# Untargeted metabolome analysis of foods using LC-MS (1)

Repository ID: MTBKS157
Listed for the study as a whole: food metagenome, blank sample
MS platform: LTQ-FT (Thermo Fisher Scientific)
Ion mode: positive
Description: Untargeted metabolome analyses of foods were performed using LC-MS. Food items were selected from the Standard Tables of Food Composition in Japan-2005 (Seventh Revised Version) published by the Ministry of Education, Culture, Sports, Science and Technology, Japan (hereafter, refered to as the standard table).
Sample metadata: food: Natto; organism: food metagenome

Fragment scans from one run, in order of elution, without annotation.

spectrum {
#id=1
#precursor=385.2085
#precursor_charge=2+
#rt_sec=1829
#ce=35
557.3187=1.00
527.0442=0.60
213.0522=0.22
376.1020=0.18
503.4863=0.15
391.4156=0.10
518.2769=0.09
185.1906=0.08
527.9448=0.08
421.9814=0.08
664.3900=0.06
558.4257=0.06
539.4323=0.06
477.5064=0.05
}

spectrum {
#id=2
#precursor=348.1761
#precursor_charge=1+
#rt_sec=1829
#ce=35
216.9848=1.00
330.0983=0.16
189.0906=0.08
219.1156=0.07
}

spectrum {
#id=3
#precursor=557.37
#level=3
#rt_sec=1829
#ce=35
452.2742=1.00
460.3475=0.88
539.3612=0.59
345.2643=0.39
470.4098=0.30
323.3031=0.20
355.2111=0.16
328.3106=0.14
424.3687=0.13
226.0448=0.12
305.1778=0.09
442.2123=0.07
241.1109=0.07
363.1750=0.06
}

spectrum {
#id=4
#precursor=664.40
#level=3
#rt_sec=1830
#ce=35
452.2250=1.00
565.3286=0.63
636.4745=0.39
646.5098=0.22
647.4599=0.13
434.4465=0.13
341.0586=0.09
567.5389=0.08
547.5825=0.08
470.3484=0.07
619.4709=0.06
407.1187=0.05
388.9692=0.05
549.4431=0.04
}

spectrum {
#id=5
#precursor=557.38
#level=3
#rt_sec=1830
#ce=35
452.2828=1.00
460.2795=0.88
539.3257=0.57
345.2329=0.46
470.3109=0.31
328.2202=0.20
323.2599=0.19
355.2638=0.19
424.3412=0.16
226.0795=0.14
305.2372=0.13
240.0654=0.11
442.2555=0.09
240.9885=0.08
}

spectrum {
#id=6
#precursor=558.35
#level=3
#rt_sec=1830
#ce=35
453.3391=1.00
461.3569=0.78
540.3941=0.71
460.3044=0.60
452.2972=0.53
345.2104=0.47
539.2974=0.27
346.2421=0.26
471.3863=0.25
470.3646=0.22
355.2250=0.18
323.2555=0.18
324.3202=0.15
328.2197=0.14
}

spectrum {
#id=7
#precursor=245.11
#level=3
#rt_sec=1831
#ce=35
148.0495=1.00
227.1487=0.86
69.8944=0.09
199.2142=0.07
130.0509=0.07
115.9055=0.05
}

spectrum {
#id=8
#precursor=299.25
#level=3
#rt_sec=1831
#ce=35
282.2652=1.00
281.1742=0.82
186.0445=0.15
240.2146=0.05
246.0262=0.02
}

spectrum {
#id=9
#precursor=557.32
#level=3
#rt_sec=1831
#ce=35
539.4376=1.00
429.2885=0.57
470.4107=0.29
460.3462=0.27
452.3096=0.22
225.9910=0.13
305.3090=0.09
314.1369=0.08
357.4390=0.08
540.2014=0.06
495.5616=0.06
165.0444=0.05
406.4380=0.04
424.0222=0.04
}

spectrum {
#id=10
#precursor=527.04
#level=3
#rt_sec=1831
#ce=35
518.2961=1.00
469.3326=0.79
470.4034=0.24
519.0180=0.13
474.4489=0.11
391.2883=0.09
487.6108=0.09
419.1573=0.08
251.1843=0.07
414.6484=0.07
475.6799=0.06
295.5628=0.05
504.3702=0.04
460.4670=0.04
}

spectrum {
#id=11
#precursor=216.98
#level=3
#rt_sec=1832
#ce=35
188.9801=1.00
198.9985=0.69
169.9957=0.27
171.0588=0.07
200.0858=0.06
}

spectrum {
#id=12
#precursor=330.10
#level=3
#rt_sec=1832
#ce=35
312.1819=1.00
283.2144=0.93
217.0175=0.72
243.1833=0.16
285.0930=0.14
301.8963=0.13
201.2004=0.13
199.0687=0.11
313.3102=0.09
132.0521=0.08
294.1234=0.06
265.8742=0.06
284.3323=0.04
231.3722=0.03
}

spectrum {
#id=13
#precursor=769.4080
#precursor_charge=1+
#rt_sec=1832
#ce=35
557.3831=1.00
558.2939=0.25
664.4094=0.02
}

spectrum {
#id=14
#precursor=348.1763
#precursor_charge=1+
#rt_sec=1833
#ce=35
216.9734=1.00
330.1978=0.15
189.0206=0.07
219.1027=0.05
}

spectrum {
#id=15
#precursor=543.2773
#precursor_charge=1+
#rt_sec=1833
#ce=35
245.0841=1.00
299.2407=0.16
525.5651=0.08
358.3070=0.04
524.7162=0.04
533.9068=0.03
282.2927=0.03
}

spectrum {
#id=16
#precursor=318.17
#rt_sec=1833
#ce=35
187.0487=1.00
300.1435=0.79
201.0003=0.13
131.9113=0.05
272.0108=0.05
254.2339=0.04
247.1015=0.04
141.1321=0.03
267.1283=0.03
204.9441=0.03
301.1472=0.03
257.7384=0.02
159.1916=0.02
130.1625=0.02
}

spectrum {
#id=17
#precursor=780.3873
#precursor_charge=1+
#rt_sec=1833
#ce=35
437.2398=1.00
762.3697=0.31
438.2609=0.29
763.4150=0.16
675.3979=0.09
419.3249=0.06
744.3885=0.05
745.5358=0.05
332.1747=0.04
676.4169=0.03
243.1771=0.03
721.1015=0.03
225.0631=0.03
712.2835=0.03
}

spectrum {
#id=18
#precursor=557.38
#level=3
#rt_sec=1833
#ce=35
460.2462=1.00
452.2954=0.97
539.3627=0.57
345.1814=0.47
470.3690=0.38
328.2428=0.20
355.2515=0.18
323.2863=0.17
226.0616=0.14
540.4368=0.14
424.3027=0.13
305.2076=0.13
461.2841=0.12
453.3448=0.11
}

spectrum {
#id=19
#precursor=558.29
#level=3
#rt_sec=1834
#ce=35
452.2397=1.00
460.3218=0.95
453.3353=0.55
345.2086=0.53
539.2937=0.53
461.2799=0.52
540.3242=0.40
470.2736=0.33
328.2039=0.26
323.1999=0.23
471.3855=0.19
346.2888=0.17
355.1701=0.17
226.1564=0.12
}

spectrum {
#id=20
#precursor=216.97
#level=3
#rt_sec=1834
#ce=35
188.9837=1.00
198.9780=0.70
170.0303=0.27
171.0045=0.08
200.0399=0.07
153.9444=0.03
}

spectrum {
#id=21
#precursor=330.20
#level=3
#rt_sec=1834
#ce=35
312.0781=1.00
283.1602=0.81
217.0538=0.46
243.0846=0.43
285.2621=0.15
199.0046=0.15
302.0261=0.13
201.0229=0.11
313.1500=0.10
132.0053=0.08
284.0799=0.08
172.9556=0.05
225.1582=0.05
267.0747=0.05
}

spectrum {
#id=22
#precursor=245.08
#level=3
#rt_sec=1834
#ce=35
227.1503=1.00
147.9048=0.94
199.0847=0.26
69.9584=0.23
115.8076=0.10
129.8059=0.06
164.9585=0.05
118.5124=0.03
}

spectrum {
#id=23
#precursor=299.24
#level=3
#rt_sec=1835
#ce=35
281.2527=1.00
282.1196=0.42
186.0096=0.09
240.1822=0.05
85.8345=0.02
}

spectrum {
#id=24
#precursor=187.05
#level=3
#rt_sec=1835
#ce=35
159.0469=1.00
170.1084=0.24
140.8149=0.03
129.7413=0.02
}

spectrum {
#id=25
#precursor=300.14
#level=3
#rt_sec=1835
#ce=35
243.1432=1.00
282.2869=0.28
254.0815=0.21
283.3615=0.20
255.0601=0.16
187.2490=0.10
132.1652=0.09
286.1472=0.08
269.3360=0.08
271.6919=0.08
281.6054=0.06
79.1315=0.04
169.0250=0.04
291.5684=0.03
}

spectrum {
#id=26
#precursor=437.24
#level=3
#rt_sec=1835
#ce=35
243.0990=1.00
225.0669=0.88
419.2268=0.83
332.2136=0.29
350.3358=0.14
340.3624=0.12
137.8524=0.06
194.8260=0.05
401.8688=0.04
322.1317=0.04
155.9023=0.03
208.0318=0.03
179.0760=0.03
253.0125=0.02
}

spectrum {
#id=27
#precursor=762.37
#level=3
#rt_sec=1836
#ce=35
744.4800=1.00
437.3290=0.76
419.3080=0.57
657.5765=0.26
726.2660=0.23
718.3065=0.17
518.2013=0.06
401.3466=0.06
734.3262=0.06
536.2746=0.06
326.2787=0.05
235.1596=0.05
732.3391=0.04
306.0270=0.03
}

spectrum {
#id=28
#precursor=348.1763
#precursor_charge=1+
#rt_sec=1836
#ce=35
216.9954=1.00
330.1043=0.15
189.1439=0.08
219.1190=0.03
}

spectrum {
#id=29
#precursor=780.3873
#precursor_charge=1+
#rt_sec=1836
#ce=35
437.2624=1.00
762.3956=0.36
744.3619=0.10
675.4009=0.09
419.3654=0.06
243.1514=0.05
554.3891=0.05
536.3975=0.04
225.1590=0.03
332.2357=0.03
657.3620=0.02
671.3889=0.02
}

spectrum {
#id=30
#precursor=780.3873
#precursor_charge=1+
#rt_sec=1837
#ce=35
437.3094=1.00
438.3795=0.38
763.3547=0.28
762.3899=0.26
745.5086=0.07
675.3550=0.07
419.3384=0.07
676.3976=0.06
744.4326=0.05
554.2364=0.05
243.1536=0.04
332.1987=0.04
536.4042=0.04
225.1570=0.03
}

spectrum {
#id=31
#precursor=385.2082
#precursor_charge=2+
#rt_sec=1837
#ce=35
557.3336=1.00
469.5200=0.35
376.1732=0.34
213.1210=0.20
527.4163=0.19
503.6685=0.16
664.4671=0.15
421.6596=0.08
539.3347=0.08
332.6923=0.08
391.4055=0.08
526.8022=0.07
185.1026=0.07
535.5173=0.07
}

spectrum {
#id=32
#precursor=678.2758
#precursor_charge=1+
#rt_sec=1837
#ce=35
432.2169=1.00
660.2260=0.42
414.2122=0.27
247.1516=0.15
415.2450=0.15
459.3034=0.07
397.0851=0.05
661.3312=0.04
331.2780=0.04
348.1697=0.03
642.3430=0.03
643.3825=0.03
529.2900=0.03
668.4594=0.02
}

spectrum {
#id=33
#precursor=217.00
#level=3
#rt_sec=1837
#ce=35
188.9814=1.00
199.0280=0.68
170.0491=0.28
171.0811=0.10
200.0614=0.06
153.8828=0.02
}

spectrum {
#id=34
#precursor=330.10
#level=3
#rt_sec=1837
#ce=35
312.1548=1.00
283.1341=0.66
217.0551=0.60
243.0644=0.15
284.0705=0.15
285.0264=0.13
294.0318=0.12
301.8949=0.11
225.0225=0.10
131.9947=0.09
201.1899=0.05
313.1744=0.04
265.7841=0.02
300.6659=0.02
}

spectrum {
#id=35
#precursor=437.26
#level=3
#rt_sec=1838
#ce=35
243.0386=1.00
419.2996=0.86
225.1152=0.79
332.2040=0.34
350.2570=0.15
340.2046=0.10
137.9388=0.07
322.2272=0.06
206.9385=0.02
}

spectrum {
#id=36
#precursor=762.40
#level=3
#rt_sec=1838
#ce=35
744.3692=1.00
437.2626=0.61
419.3690=0.50
657.3442=0.20
726.4069=0.16
718.4752=0.15
225.1758=0.15
734.2979=0.09
536.2953=0.08
401.4481=0.05
700.5287=0.04
389.3667=0.03
619.7801=0.03
382.0032=0.02
}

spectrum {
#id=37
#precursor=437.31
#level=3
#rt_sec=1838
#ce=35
243.0639=1.00
225.1409=0.73
419.3300=0.67
332.2482=0.26
340.3283=0.13
350.1863=0.11
420.4164=0.06
341.4573=0.06
137.8136=0.05
156.1517=0.03
244.1853=0.03
194.9967=0.03
208.1487=0.02
253.0869=0.02
}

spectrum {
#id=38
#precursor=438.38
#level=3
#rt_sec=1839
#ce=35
420.3967=1.00
244.1570=0.84
225.1248=0.78
243.0293=0.52
226.1916=0.45
333.3093=0.38
351.1236=0.11
341.0479=0.09
138.0117=0.05
138.9117=0.04
402.4471=0.03
322.1634=0.03
323.3058=0.03
180.0621=0.03
}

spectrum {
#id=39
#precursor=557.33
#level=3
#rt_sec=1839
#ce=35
539.5108=1.00
429.4825=0.33
470.2629=0.29
540.1523=0.24
452.4929=0.22
424.4752=0.21
345.3498=0.17
241.1406=0.13
305.2784=0.13
226.2747=0.04
495.7856=0.04
240.3387=0.03
}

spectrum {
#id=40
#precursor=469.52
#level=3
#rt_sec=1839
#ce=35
451.9115=1.00
391.8384=0.95
391.2253=0.80
425.8836=0.34
156.9004=0.15
460.3674=0.13
419.5998=0.08
331.8430=0.08
}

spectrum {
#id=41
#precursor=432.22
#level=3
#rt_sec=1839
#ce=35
414.2352=1.00
415.2486=0.70
331.1891=0.16
217.1051=0.12
397.2491=0.08
215.9942=0.06
370.1894=0.04
}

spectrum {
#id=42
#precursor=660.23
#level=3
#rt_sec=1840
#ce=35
445.2507=1.00
642.4112=0.91
643.4700=0.81
625.4778=0.31
494.0825=0.28
616.3756=0.19
624.3044=0.14
554.6412=0.09
641.5945=0.09
560.7043=0.08
607.5071=0.07
474.1225=0.07
441.5773=0.07
494.7863=0.06
}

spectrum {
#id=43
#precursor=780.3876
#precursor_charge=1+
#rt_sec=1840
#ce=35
437.2537=1.00
762.4167=0.34
554.3539=0.13
675.4514=0.10
744.4012=0.08
419.3569=0.07
536.2920=0.06
647.4233=0.05
225.1429=0.04
243.1656=0.03
332.2130=0.03
}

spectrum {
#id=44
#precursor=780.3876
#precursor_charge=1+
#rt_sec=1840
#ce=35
437.2704=1.00
762.4120=0.29
438.2839=0.23
763.4246=0.14
554.2586=0.09
675.3763=0.07
744.3483=0.07
419.2427=0.06
721.1846=0.05
536.2698=0.04
676.3845=0.04
243.0730=0.04
555.4050=0.03
745.3672=0.03
}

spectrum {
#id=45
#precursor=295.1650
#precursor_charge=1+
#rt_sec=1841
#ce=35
182.0786=1.00
220.0168=0.48
218.9684=0.36
85.9351=0.15
277.2123=0.14
249.1634=0.12
286.3113=0.04
192.1138=0.03
164.9967=0.03
276.0849=0.02
}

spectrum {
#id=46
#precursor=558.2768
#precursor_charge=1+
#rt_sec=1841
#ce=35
374.2954=1.00
509.0467=0.08
540.3738=0.06
227.0169=0.04
539.3196=0.03
345.2690=0.03
549.5382=0.02
411.2540=0.02
}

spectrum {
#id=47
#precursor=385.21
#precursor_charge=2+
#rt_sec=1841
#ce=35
372.9148=1.00
526.9180=0.99
557.5826=0.96
485.7890=0.96
213.0351=0.68
469.2756=0.64
375.9829=0.63
556.6738=0.63
430.4536=0.57
486.5430=0.49
376.7984=0.48
664.5147=0.39
484.3332=0.38
528.0608=0.30
}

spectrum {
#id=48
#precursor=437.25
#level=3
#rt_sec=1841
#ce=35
243.0893=1.00
225.1333=0.74
419.3435=0.67
332.2896=0.24
350.2168=0.12
340.2905=0.09
322.3333=0.07
137.9732=0.04
234.9990=0.04
401.4087=0.02
}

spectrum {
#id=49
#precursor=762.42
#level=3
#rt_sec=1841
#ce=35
744.4219=1.00
419.3414=0.47
437.3304=0.46
536.3025=0.17
657.3386=0.10
726.3637=0.09
718.5187=0.07
745.3603=0.06
675.4169=0.05
639.6781=0.04
332.2971=0.04
322.1568=0.03
734.4252=0.03
432.6040=0.03
}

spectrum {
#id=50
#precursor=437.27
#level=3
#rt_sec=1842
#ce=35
243.1576=1.00
225.1243=0.77
419.2910=0.70
332.2483=0.38
340.3616=0.19
350.1879=0.12
368.3203=0.07
207.0365=0.05
234.9169=0.03
179.0308=0.03
322.2714=0.03
401.3454=0.03
244.0348=0.02
406.9898=0.02
}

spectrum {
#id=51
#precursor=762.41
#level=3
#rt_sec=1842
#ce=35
744.4755=1.00
437.3751=0.83
419.3972=0.67
536.4037=0.16
657.4698=0.15
225.1927=0.11
718.5450=0.10
375.5161=0.07
235.1268=0.06
726.5523=0.06
285.2412=0.05
518.4375=0.05
675.4533=0.04
734.5259=0.04
}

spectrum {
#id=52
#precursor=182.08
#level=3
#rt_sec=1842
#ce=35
164.9512=1.00
136.0707=0.20
}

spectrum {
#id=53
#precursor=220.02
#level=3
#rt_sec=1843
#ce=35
192.1094=1.00
191.0298=0.10
157.2578=0.03
}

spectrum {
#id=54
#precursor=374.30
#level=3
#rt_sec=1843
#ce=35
227.0237=1.00
199.0752=0.15
356.3203=0.14
259.1337=0.12
277.1143=0.10
}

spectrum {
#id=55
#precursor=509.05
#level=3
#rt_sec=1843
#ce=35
395.0369=1.00
499.9623=0.39
459.4778=0.24
279.8844=0.20
288.3347=0.15
175.0769=0.13
486.9167=0.13
450.4070=0.13
385.9207=0.12
421.8315=0.12
306.3133=0.10
200.9849=0.09
312.2814=0.08
355.3508=0.08
}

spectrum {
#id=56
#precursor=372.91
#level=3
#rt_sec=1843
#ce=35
354.5282=1.00
}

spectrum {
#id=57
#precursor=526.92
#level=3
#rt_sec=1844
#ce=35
469.2328=1.00
272.3599=0.56
518.8329=0.12
519.5432=0.11
}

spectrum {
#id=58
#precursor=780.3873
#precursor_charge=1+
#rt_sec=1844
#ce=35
437.2581=1.00
762.4189=0.43
554.3998=0.23
675.3889=0.12
744.3731=0.09
536.3005=0.09
419.3237=0.07
243.1225=0.05
647.4467=0.04
332.1727=0.03
225.0357=0.02
350.2227=0.02
}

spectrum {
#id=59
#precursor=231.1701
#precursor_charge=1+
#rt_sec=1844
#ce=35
85.9849=1.00
185.1292=0.73
213.1292=0.63
118.0767=0.10
132.0942=0.04
202.9132=0.02
71.9556=0.02
}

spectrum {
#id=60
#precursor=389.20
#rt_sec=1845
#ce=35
371.2702=1.00
372.2190=0.50
258.0865=0.07
354.1270=0.04
131.9318=0.04
260.1988=0.04
380.8572=0.03
379.3861=0.03
269.9968=0.03
241.0323=0.02
}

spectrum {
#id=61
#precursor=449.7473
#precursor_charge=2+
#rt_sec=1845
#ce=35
686.4205=1.00
558.4022=0.19
213.0597=0.13
687.4877=0.11
185.1341=0.09
431.2525=0.07
440.6308=0.05
799.6068=0.04
559.4684=0.04
751.5591=0.02
187.1476=0.02
}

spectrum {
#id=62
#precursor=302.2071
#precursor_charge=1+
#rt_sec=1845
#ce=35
212.9932=1.00
227.0592=0.79
293.1403=0.05
199.1733=0.03
185.1060=0.03
284.3193=0.03
}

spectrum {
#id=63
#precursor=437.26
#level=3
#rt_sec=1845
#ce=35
243.0901=1.00
225.0680=0.98
419.2730=0.97
332.2860=0.31
350.2920=0.16
340.1521=0.13
401.4699=0.04
137.7359=0.04
322.2581=0.03
156.0348=0.03
253.2031=0.02
}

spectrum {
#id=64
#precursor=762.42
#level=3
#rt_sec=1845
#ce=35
744.3973=1.00
437.2807=0.42
419.3635=0.38
536.3445=0.29
726.4909=0.17
718.5742=0.08
657.2233=0.07
225.1878=0.05
243.2749=0.03
634.2786=0.03
389.1996=0.03
349.3499=0.03
675.2098=0.03
403.2308=0.03
}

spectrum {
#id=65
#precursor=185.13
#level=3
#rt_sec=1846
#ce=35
85.9212=1.00
71.9893=0.21
100.0321=0.15
156.4745=0.07
}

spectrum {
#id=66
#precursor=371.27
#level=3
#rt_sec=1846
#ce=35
240.0706=1.00
212.0932=0.35
353.3204=0.34
258.1231=0.21
}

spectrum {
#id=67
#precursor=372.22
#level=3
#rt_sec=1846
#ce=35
131.9324=1.00
354.2194=0.91
241.0429=0.59
325.9784=0.13
353.4332=0.09
211.8914=0.04
259.1930=0.03
195.3113=0.03
337.4941=0.03
}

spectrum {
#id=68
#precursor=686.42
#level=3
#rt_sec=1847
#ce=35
558.2379=1.00
668.4101=0.64
539.4481=0.49
461.2665=0.27
669.5027=0.10
411.2778=0.08
305.1450=0.07
314.1573=0.03
521.1658=0.02
624.4875=0.02
}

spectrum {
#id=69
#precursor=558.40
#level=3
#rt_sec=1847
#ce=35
411.1949=1.00
461.3905=0.59
429.3004=0.46
540.2577=0.28
412.3619=0.13
314.2319=0.12
393.3179=0.09
296.2364=0.08
512.3257=0.08
346.1707=0.06
195.3687=0.06
536.9086=0.05
226.9568=0.05
300.3209=0.05
}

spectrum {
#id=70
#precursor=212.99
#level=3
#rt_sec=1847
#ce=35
185.0643=1.00
}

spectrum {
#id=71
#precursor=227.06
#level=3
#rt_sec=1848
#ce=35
199.0108=1.00
}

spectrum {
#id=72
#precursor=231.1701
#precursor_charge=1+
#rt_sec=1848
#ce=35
85.9952=1.00
185.0993=0.82
213.0943=0.66
118.0280=0.09
72.0346=0.03
222.0845=0.02
}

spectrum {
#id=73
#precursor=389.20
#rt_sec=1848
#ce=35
371.2506=1.00
372.1720=0.52
258.0003=0.06
132.0339=0.05
354.2065=0.04
270.2067=0.03
241.0728=0.02
380.2032=0.02
}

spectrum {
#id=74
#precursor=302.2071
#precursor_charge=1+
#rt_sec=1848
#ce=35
213.0306=1.00
227.0074=0.89
185.1513=0.04
199.0205=0.04
284.0571=0.02
}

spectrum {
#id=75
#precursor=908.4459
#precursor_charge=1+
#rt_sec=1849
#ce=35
437.2513=1.00
890.4048=0.41
803.4449=0.15
872.4605=0.07
419.3325=0.07
536.3228=0.07
891.4363=0.04
775.3368=0.04
765.4639=0.03
332.3292=0.03
472.0898=0.02
337.2062=0.02
}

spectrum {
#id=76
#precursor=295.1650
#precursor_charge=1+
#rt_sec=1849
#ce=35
182.0838=1.00
277.1245=0.13
85.9721=0.13
249.1095=0.13
220.0051=0.11
218.9820=0.09
286.0536=0.06
205.0411=0.03
276.3372=0.03
164.9054=0.02
}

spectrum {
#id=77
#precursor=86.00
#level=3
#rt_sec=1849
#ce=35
68.7527=1.00
}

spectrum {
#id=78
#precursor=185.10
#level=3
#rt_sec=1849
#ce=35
85.9524=1.00
71.9561=0.25
156.5766=0.07
100.0378=0.06
}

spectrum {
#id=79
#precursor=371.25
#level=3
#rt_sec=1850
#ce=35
240.1216=1.00
212.0644=0.30
353.3503=0.25
258.1654=0.14
}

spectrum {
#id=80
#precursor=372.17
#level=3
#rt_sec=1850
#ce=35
240.1318=1.00
132.0055=0.64
241.1699=0.54
353.2837=0.43
354.1073=0.33
212.0766=0.22
258.1767=0.17
258.9542=0.03
314.4504=0.02
126.0693=0.02
}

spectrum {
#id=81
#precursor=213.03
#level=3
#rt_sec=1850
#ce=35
184.9843=1.00
}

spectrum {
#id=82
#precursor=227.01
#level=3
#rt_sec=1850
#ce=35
199.1409=1.00
}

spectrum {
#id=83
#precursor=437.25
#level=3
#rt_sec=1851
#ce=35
243.1063=1.00
419.2125=0.95
225.1227=0.53
332.2649=0.45
340.0206=0.18
350.1907=0.17
137.6829=0.07
314.3537=0.03
194.7318=0.03
155.7853=0.03
152.2128=0.02
}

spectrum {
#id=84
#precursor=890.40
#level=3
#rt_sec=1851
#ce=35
872.5507=1.00
419.3271=0.46
437.2263=0.31
873.6730=0.18
800.8046=0.15
846.5255=0.14
661.4988=0.10
551.3471=0.09
295.1534=0.08
643.3224=0.08
415.0425=0.07
322.3303=0.07
747.8484=0.06
812.3885=0.06
}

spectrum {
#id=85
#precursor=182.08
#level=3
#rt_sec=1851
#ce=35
164.9336=1.00
136.0567=0.15
}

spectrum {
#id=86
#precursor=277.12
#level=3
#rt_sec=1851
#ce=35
249.1563=1.00
230.9560=0.41
258.9574=0.41
166.1007=0.25
171.1728=0.05
82.7381=0.04
260.2562=0.04
233.3763=0.03
}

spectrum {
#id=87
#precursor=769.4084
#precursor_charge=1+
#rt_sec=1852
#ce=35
557.3585=1.00
664.4714=0.02
}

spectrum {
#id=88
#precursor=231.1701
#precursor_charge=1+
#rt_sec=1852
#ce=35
85.9128=1.00
185.0217=0.77
213.0843=0.63
117.9637=0.13
202.7762=0.04
131.9317=0.03
71.9879=0.03
}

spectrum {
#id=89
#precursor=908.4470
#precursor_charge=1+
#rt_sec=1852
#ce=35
437.2883=1.00
890.4703=0.42
803.4006=0.17
536.3403=0.07
872.4319=0.06
419.2723=0.06
889.8503=0.05
332.3375=0.04
765.4034=0.04
891.4470=0.03
373.0265=0.03
472.3196=0.02
}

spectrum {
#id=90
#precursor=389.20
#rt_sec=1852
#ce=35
371.2519=1.00
372.1800=0.49
258.0942=0.05
270.1446=0.05
132.0358=0.04
379.8675=0.04
353.4168=0.04
294.0798=0.03
260.2186=0.03
354.2263=0.03
241.1190=0.02
225.1473=0.02
}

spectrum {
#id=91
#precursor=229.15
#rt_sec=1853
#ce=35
115.9451=1.00
69.9403=0.05
183.0364=0.05
86.0545=0.03
}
